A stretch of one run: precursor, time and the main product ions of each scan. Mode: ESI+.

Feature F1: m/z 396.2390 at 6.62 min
strong (>30%): 378.226 396.236
medium (5-30%): 208.134 333.204 360.217
weak (<5%): 125.096 137.096 195.099 226.144 233.117 342.209 351.215 378.276

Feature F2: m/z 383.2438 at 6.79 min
strong (>30%): 383.242
medium (5-30%): 321.204 365.195
weak (<5%): 81.071 107.086 159.118 237.110 270.110 301.181 329.211 347.184 347.223 365.236 365.283

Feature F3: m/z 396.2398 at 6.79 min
strong (>30%): 378.226 396.240
medium (5-30%): 195.100 209.115 210.110 224.127 333.204
weak (<5%): 208.135 236.127 343.227 360.220 378.266

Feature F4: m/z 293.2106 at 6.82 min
strong (>30%): 95.050 95.086 151.112 275.201 293.208
medium (5-30%): 81.070 107.086 119.086 123.081 133.101 145.102 163.112 165.128 223.133

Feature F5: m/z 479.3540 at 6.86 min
strong (>30%): 461.339
weak (<5%): 95.086 107.086 321.224 351.224 383.383 443.332

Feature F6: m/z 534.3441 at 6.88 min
strong (>30%): 362.233
medium (5-30%): 326.212 344.222 429.232 447.242 465.253 534.345
weak (<5%): 411.222 511.259

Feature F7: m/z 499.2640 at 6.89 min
strong (>30%): 90.977 431.277 453.259
weak (<5%): 355.263 417.239 435.251

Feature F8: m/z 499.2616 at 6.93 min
strong (>30%): 90.977 431.277 453.259
weak (<5%): 79.055 95.086 99.082 131.085 133.101 179.915 226.951 295.867 297.193 431.220 494.287

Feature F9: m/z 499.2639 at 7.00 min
strong (>30%): 431.277 453.259
medium (5-30%): 90.977

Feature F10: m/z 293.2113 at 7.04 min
strong (>30%): 95.050 95.086 151.112 275.201 293.210
medium (5-30%): 81.071 93.071 109.102 133.102 137.097 145.101 159.117 163.112 223.133

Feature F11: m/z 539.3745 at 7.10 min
strong (>30%): 211.145 539.372
medium (5-30%): 193.134
weak (<5%): 81.071 93.071 95.086 97.066 121.102 125.097 139.113 157.123 165.140 507.347 521.367

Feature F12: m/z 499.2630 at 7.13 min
strong (>30%): 431.277 453.259
medium (5-30%): 90.977
weak (<5%): 95.086 107.086 145.101 226.951 370.259 417.236 435.250 472.302

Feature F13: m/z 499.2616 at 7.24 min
strong (>30%): 431.277 453.259
medium (5-30%): 90.977 370.258
weak (<5%): 81.071 93.071 125.096 139.112 158.965 211.132 226.952 293.211 294.214 435.248

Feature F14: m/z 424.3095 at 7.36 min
strong (>30%): 353.248 371.258
medium (5-30%): 145.101 245.154 271.169 335.237 389.270
weak (<5%): 90.977 107.086 157.101 220.935 225.164 288.921 317.227

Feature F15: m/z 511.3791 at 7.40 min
strong (>30%): 511.377
medium (5-30%): 475.353 493.365
weak (<5%): 95.086 191.156 237.162 289.229 293.222 307.237 375.214 379.260 393.275 461.339 493.293

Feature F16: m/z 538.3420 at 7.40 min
strong (>30%): 538.337
medium (5-30%): 210.110 351.214 380.205 520.328
weak (<5%): 95.086 96.981 151.112 188.832 211.134 278.701 406.221 494.682

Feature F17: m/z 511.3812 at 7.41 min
strong (>30%): 511.377
medium (5-30%): 475.354 493.364
weak (<5%): 191.156 237.161 289.228 293.222 307.239 361.246 375.213 375.264 379.261 393.276 461.341

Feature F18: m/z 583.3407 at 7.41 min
strong (>30%): 271.115 335.220 583.341
medium (5-30%): 99.081 209.115 335.182 537.215
weak (<5%): 93.071 95.086 222.153 239.980 311.692 317.211 337.881

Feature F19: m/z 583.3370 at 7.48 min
strong (>30%): 271.115 335.220 583.334
medium (5-30%): 209.115 317.210
weak (<5%): 95.086 109.102 121.065 139.112 195.102 293.869 467.112 555.220 565.391

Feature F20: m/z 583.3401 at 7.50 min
strong (>30%): 271.115 335.219 583.343
medium (5-30%): 209.115
weak (<5%): 81.071 125.096 179.021 317.207 351.212 527.074 565.325

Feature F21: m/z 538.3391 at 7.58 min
strong (>30%): 520.326 538.337
medium (5-30%): 210.111
weak (<5%): 81.071 95.086 107.086 249.111 333.205 334.201 351.216 364.213 380.205 484.310 502.323

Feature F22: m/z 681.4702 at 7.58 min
strong (>30%): 681.470
medium (5-30%): 335.234 353.244
weak (<5%): 81.071 206.977 213.144 269.985 289.230 317.223 353.285 612.670

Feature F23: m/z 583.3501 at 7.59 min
strong (>30%): 271.115 335.220 583.346
medium (5-30%): 209.115 469.223 487.234 515.230 555.225 565.329
weak (<5%): 81.070 109.102 395.161 453.258 537.217

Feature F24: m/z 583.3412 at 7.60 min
strong (>30%): 271.115 335.220 583.346
medium (5-30%): 209.116 469.226 487.236 515.230 555.223
weak (<5%): 271.054 293.211 317.210 451.217 537.211 565.357

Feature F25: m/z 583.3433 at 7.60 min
strong (>30%): 271.116 335.220 583.349
medium (5-30%): 209.115 317.209 469.224 487.236 515.232 537.210 555.221
weak (<5%): 93.070 253.105 292.226 391.964

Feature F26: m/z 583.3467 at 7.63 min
strong (>30%): 271.116 335.220 583.342
medium (5-30%): 209.115
weak (<5%): 127.027 130.872 139.112 161.132 317.208 487.232 496.681 509.746 515.231 555.218

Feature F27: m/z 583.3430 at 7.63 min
strong (>30%): 271.115 335.219 583.342
medium (5-30%): 209.114 555.217
weak (<5%): 81.070 95.086 125.096 239.187 271.053 317.207 487.232 547.303 565.320

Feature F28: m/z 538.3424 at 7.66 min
strong (>30%): 520.325 538.340
medium (5-30%): 210.110 351.214 364.209
weak (<5%): 81.071 95.086 155.107 191.176 209.839 261.207 291.195 293.212 502.320

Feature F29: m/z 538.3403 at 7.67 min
strong (>30%): 520.325 538.339
medium (5-30%): 210.111 364.209
weak (<5%): 95.086 109.102 119.086 151.112 293.211 299.933 351.214 429.253 502.322 521.196

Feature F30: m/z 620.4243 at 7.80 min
strong (>30%): 448.306 462.322 620.422
medium (5-30%): 412.283 426.300 430.294 444.312
weak (<5%): 277.216 290.210 308.222 310.663

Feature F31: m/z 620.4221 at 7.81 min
strong (>30%): 444.311 448.306 462.322 620.420
medium (5-30%): 412.285 426.299 430.295
weak (<5%): 125.097 194.935 277.215 290.211 308.221 381.072 448.369

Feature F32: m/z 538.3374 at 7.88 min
strong (>30%): 520.327 538.336
medium (5-30%): 210.111 293.212 351.216
weak (<5%): 79.055 81.071 83.086 91.926 95.086 139.112 332.223 350.232 502.319

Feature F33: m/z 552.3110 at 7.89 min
strong (>30%): 364.210 552.313
medium (5-30%): 249.110 348.214 380.205
weak (<5%): 95.086 211.094 224.129 227.089 293.211 320.220 336.214 366.225 534.312

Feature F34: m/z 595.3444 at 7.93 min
strong (>30%): 180.102 595.345
medium (5-30%): 124.076 249.197 267.207 283.115 303.171 335.217
weak (<5%): 305.186 470.265 577.338

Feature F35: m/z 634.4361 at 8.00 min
strong (>30%): 462.322
medium (5-30%): 426.301 444.312 634.435
weak (<5%): 304.226

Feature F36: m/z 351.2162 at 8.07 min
strong (>30%): 351.215
weak (<5%): 81.071 90.977 93.070 95.086 153.169 167.907 194.116 205.863 240.134 282.907 315.198 333.291

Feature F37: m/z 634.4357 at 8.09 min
strong (>30%): 444.312 462.322 634.435
medium (5-30%): 426.300

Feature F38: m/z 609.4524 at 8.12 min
strong (>30%): 609.449
medium (5-30%): 263.212 281.223
weak (<5%): 83.087 97.102 125.097 200.953 235.218 297.218 383.240 591.443

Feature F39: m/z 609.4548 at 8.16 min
strong (>30%): 609.450
medium (5-30%): 263.212 281.223
weak (<5%): 89.061 91.920 97.102 139.140 200.952 289.187 399.189 475.160 479.099 591.441

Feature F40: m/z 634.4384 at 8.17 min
strong (>30%): 462.322
medium (5-30%): 444.312 634.436
weak (<5%): 426.303

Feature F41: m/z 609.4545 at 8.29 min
strong (>30%): 609.450
medium (5-30%): 263.212 281.223
weak (<5%): 81.071 95.086 107.086 109.103 200.953 293.214 591.444

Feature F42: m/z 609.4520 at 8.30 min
strong (>30%): 281.223 609.450
medium (5-30%): 263.212
weak (<5%): 235.219 353.232 591.318 591.439

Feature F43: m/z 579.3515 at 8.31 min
strong (>30%): 335.219 579.347
medium (5-30%): 267.120 561.336
weak (<5%): 82.075 169.041 218.892 249.113 267.209 481.332 543.330

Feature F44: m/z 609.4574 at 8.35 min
strong (>30%): 609.451
medium (5-30%): 263.213 281.223
weak (<5%): 99.081 200.954 235.219 263.238 279.159 281.192 297.220 335.223 398.706 561.647 591.440

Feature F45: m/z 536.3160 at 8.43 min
strong (>30%): 364.210 536.319
medium (5-30%): 249.110 264.158 320.221 420.236 518.311
weak (<5%): 99.081 292.188 293.212 364.165 438.247 455.089 500.309

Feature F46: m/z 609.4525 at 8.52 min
strong (>30%): 281.223 609.449
medium (5-30%): 263.212
weak (<5%): 81.034 81.071 125.097 193.123 200.953 591.435

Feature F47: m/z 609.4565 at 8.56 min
strong (>30%): 281.223 609.450
medium (5-30%): 263.212
weak (<5%): 79.055 81.035 81.071 91.055 95.050 111.045 135.082 200.953 211.134 235.217 263.237

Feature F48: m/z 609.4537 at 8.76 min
strong (>30%): 281.223 609.449
medium (5-30%): 263.212
weak (<5%): 95.086 99.081 200.953 591.441

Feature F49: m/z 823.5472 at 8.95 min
strong (>30%): 413.235 431.247 449.258 823.544
medium (5-30%): 117.921 264.010 267.160 395.227 431.927 467.268
weak (<5%): 294.777 459.318

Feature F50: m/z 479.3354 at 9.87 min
strong (>30%): 479.339
medium (5-30%): 81.071 87.045 93.070 95.086 107.086 109.102 133.102 161.133 165.091 221.152 331.262 443.314 461.327

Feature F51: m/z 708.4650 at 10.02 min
strong (>30%): 708.462
medium (5-30%): 81.071 86.097 95.086 109.102 126.056 138.055 184.074 204.088 382.227 523.474 690.443
weak (<5%): 93.071 151.112

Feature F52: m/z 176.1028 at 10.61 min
strong (>30%): 134.072 135.079 176.106
medium (5-30%): 82.053 94.053
weak (<5%): 93.045 95.061 108.069 109.040 136.075 153.090

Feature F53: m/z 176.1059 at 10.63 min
strong (>30%): 134.071 135.079 176.106
medium (5-30%): 82.053 94.053
weak (<5%): 93.045 95.061 108.069 153.090 161.082

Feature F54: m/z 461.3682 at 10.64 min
strong (>30%): 179.070
medium (5-30%): 219.102 443.352
weak (<5%): 81.071 95.086 109.102 165.091 181.084 205.122

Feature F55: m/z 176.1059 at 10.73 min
strong (>30%): 134.071 135.079 176.106
medium (5-30%): 82.053 94.053
weak (<5%): 93.045 95.061 108.069 109.040 136.074 153.090

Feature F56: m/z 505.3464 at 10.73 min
strong (>30%): 211.094 225.110 505.345
medium (5-30%): 317.246
weak (<5%): 81.071 95.086 109.102 119.086 341.245 487.375

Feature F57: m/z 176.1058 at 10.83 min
strong (>30%): 134.071 135.079 176.106
medium (5-30%): 82.053 94.053
weak (<5%): 93.045 95.061 108.069 109.040 136.074 153.090 161.082

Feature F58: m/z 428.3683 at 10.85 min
strong (>30%): 164.083 165.091 428.365
medium (5-30%): 166.095 205.123 393.336
weak (<5%): 81.071 83.086 95.086 99.081 109.102 136.089 137.096 177.092

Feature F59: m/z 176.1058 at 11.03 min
strong (>30%): 134.071 135.079 176.106
medium (5-30%): 82.053 94.053
weak (<5%): 93.045 95.061 108.069 109.040 136.075 153.090 161.082

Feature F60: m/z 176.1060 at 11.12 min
strong (>30%): 134.072 135.079 176.106
medium (5-30%): 82.053 94.053 108.069
weak (<5%): 93.045 95.061 109.040 136.075 153.090 161.082

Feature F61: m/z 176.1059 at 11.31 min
strong (>30%): 134.071 135.079 176.106
medium (5-30%): 82.053 94.053
weak (<5%): 93.045 95.061 108.069 109.040 136.074 153.090 161.082

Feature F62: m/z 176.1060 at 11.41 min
strong (>30%): 134.071 135.079 176.106
medium (5-30%): 82.053 94.053
weak (<5%): 93.045 95.061 108.069 109.040 136.074 153.090

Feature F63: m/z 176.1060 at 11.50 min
strong (>30%): 134.071 135.079 176.106
medium (5-30%): 82.053 94.053
weak (<5%): 93.045 95.061 108.069 109.040 136.074 153.090

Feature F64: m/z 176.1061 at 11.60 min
strong (>30%): 134.072 135.079 176.106
medium (5-30%): 82.053 94.053
weak (<5%): 93.045 95.061 108.069 109.040 136.074 153.090

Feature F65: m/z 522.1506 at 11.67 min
strong (>30%): 299.062
medium (5-30%): 91.058 149.045 167.056 239.095 281.051 283.030 344.977 359.028 415.037
weak (<5%): 221.085 503.107

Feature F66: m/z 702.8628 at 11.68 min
strong (>30%): 90.977 158.964 226.952
medium (5-30%): 294.939 362.927
weak (<5%): 430.915

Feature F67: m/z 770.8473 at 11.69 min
strong (>30%): 90.977 158.964 226.952
medium (5-30%): 294.939 362.927 430.914

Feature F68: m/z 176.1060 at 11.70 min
strong (>30%): 134.071 135.079 176.106
medium (5-30%): 82.053 94.053
weak (<5%): 93.045 95.061 108.069 109.040 136.074 153.090

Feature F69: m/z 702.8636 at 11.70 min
strong (>30%): 90.977 158.964 226.952
medium (5-30%): 294.939 362.926
weak (<5%): 430.914

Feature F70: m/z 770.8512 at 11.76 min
strong (>30%): 90.977 158.964 226.952
medium (5-30%): 294.939 362.926 430.915

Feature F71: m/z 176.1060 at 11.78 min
strong (>30%): 134.071 135.079 176.106
medium (5-30%): 82.053 94.053
weak (<5%): 93.045 95.061 108.069 109.040 136.075 153.090

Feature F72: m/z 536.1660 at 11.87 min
strong (>30%): 299.062
medium (5-30%): 91.058 149.045 167.056 225.043 239.095 281.051 283.030 344.977 359.029 415.037
weak (<5%): 221.084 223.064 503.108

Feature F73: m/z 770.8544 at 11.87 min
strong (>30%): 90.977 158.964 226.952
medium (5-30%): 294.938 362.926 430.913

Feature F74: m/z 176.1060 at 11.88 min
strong (>30%): 134.071 135.079 176.106
medium (5-30%): 82.053 94.053
weak (<5%): 93.045 95.061 108.069 109.040 136.074 153.090

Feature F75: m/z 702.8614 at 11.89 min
strong (>30%): 90.977 158.964 226.952
medium (5-30%): 294.939 362.927
weak (<5%): 430.915

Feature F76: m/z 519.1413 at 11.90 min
strong (>30%): 167.056 299.062
medium (5-30%): 91.058 149.045 239.096 281.052 283.030 344.977 359.029 415.037
weak (<5%): 155.071 221.084 223.064 225.043

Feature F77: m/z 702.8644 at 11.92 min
strong (>30%): 90.977 158.964 226.952
medium (5-30%): 294.939 362.926 430.913

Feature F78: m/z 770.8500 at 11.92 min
strong (>30%): 90.977 158.964 226.952
medium (5-30%): 294.940 362.927 430.914

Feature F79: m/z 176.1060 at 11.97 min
strong (>30%): 134.071 135.079 176.106
medium (5-30%): 82.053 94.053
weak (<5%): 93.045 95.061 108.069 109.040 136.074 153.090

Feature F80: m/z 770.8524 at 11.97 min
strong (>30%): 90.977 158.964 226.952
medium (5-30%): 294.940 362.926 430.914

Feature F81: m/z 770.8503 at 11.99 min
strong (>30%): 90.977 158.964 226.952
medium (5-30%): 294.939 362.926 430.914

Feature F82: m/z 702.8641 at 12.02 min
strong (>30%): 90.977 158.964 226.952
medium (5-30%): 294.939 362.927
weak (<5%): 430.914

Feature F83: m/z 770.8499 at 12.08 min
strong (>30%): 90.977 158.964 226.952
medium (5-30%): 294.939 362.927 430.914

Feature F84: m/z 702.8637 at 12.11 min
strong (>30%): 90.977 158.964 226.952
medium (5-30%): 294.939 362.927
weak (<5%): 430.914

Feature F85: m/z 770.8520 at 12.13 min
strong (>30%): 90.977 158.964 226.952
medium (5-30%): 294.939 362.926 430.913

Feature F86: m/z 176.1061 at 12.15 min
strong (>30%): 134.071 135.079 176.106
medium (5-30%): 82.053 94.053 108.069
weak (<5%): 93.045 95.061 109.040 136.074 153.090

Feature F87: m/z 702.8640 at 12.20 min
strong (>30%): 90.977 158.964 226.952
medium (5-30%): 294.939 362.927
weak (<5%): 366.751 430.914

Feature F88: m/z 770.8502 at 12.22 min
strong (>30%): 90.977 158.964 226.952
medium (5-30%): 294.939 362.927 430.914

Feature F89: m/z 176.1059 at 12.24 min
strong (>30%): 134.072 135.079 176.106
medium (5-30%): 82.053 94.053
weak (<5%): 93.045 95.061 108.069 109.040 136.074 153.090

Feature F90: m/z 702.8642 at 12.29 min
strong (>30%): 90.977 158.964 226.952
medium (5-30%): 294.939 362.927 430.913

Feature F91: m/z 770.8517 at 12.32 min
strong (>30%): 90.977 158.964 226.952
medium (5-30%): 294.939 362.927 430.914

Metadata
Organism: Mus musculus
Mass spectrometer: Q Exactive
Study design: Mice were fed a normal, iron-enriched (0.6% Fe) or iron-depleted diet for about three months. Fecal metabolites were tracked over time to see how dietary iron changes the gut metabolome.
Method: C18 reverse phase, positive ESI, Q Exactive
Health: healthy
Extract: methanol-water (4:1)
Material: feces
Data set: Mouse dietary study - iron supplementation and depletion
